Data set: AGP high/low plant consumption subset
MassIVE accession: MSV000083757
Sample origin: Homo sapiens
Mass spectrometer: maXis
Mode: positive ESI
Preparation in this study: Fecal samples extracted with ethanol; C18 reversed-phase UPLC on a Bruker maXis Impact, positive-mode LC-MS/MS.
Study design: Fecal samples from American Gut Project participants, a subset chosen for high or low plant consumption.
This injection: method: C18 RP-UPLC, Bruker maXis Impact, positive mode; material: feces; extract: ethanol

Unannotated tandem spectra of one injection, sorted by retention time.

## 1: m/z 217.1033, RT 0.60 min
strong (>30%): 217.1025
medium (5-30%): 74.9299 128.9562 130.9540 143.1551 166.9055 193.0231 215.0884
weak (<5%): 189.0372

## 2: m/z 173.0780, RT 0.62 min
strong (>30%): 173.0766
medium (5-30%): 84.9607 87.0447 103.9986 117.9280 126.9664 137.0897 142.9821 149.0211 150.0170 167.9704

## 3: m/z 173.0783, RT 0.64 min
strong (>30%): 150.0151 173.0796
medium (5-30%): 84.9608 105.0700 113.9420 132.0048 134.9745 144.0081 148.9767 149.9424 151.1099 155.9743 161.0669 167.0421

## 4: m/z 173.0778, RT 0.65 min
strong (>30%): 173.0783
medium (5-30%): 84.9577 109.0990 130.9663 132.0020 136.9331 142.9681 143.9965 149.9373 150.0174
weak (<5%): 109.0223 133.0064 148.9780 149.9580

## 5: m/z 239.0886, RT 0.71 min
strong (>30%): 239.0874
medium (5-30%): 89.0590 102.9700 113.0568 133.0852 149.0581 157.1280 196.9229 196.9841 201.9214 214.9301 217.0885 234.9354 237.1089

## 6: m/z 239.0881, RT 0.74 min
strong (>30%): 239.0880
medium (5-30%): 89.0568 133.0862 145.9120 154.0776 155.9617 163.0764 170.9348 177.1139 184.9066 203.8990 211.9467 214.9294 215.9094

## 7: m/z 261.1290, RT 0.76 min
strong (>30%): 261.1312
medium (5-30%): 125.0937 152.9235 168.9338 173.0253 174.9817 180.9219 196.1312 213.9208 234.9547 237.1965 254.9566
weak (<5%): 179.1028 226.8647

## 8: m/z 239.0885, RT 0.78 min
strong (>30%): 239.0864
medium (5-30%): 84.9602 85.1024 89.0584 95.0890 105.0368 129.0679 133.0870 163.1529 188.0667 193.1099 196.1172 202.0998 203.1125

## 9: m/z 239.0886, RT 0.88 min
strong (>30%): 239.0869
medium (5-30%): 91.0528 125.0940 160.9108 164.9283 165.0946 171.9240 196.9172 201.9176 204.9500 214.9167 217.1109 219.9356 233.9312

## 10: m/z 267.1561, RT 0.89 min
strong (>30%): 267.1533
medium (5-30%): 142.0751 143.0874 180.9413 198.9487 206.8687 207.1096 238.9088 239.1315 241.8013 243.0644 244.9813 249.1095 263.2584

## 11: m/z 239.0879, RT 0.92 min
strong (>30%): 239.0903
medium (5-30%): 74.9503 85.1008 89.0604 151.0873 165.0477 169.9314 171.9406 201.0441 203.0138 204.8742 216.0928 219.9349 231.9372

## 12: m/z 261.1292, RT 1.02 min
strong (>30%): 261.1308
medium (5-30%): 91.9919 157.0178 196.9381 202.9029 214.9170 219.0501 227.1624 236.8866 254.9620 259.1139
weak (<5%): 210.0741 215.0323
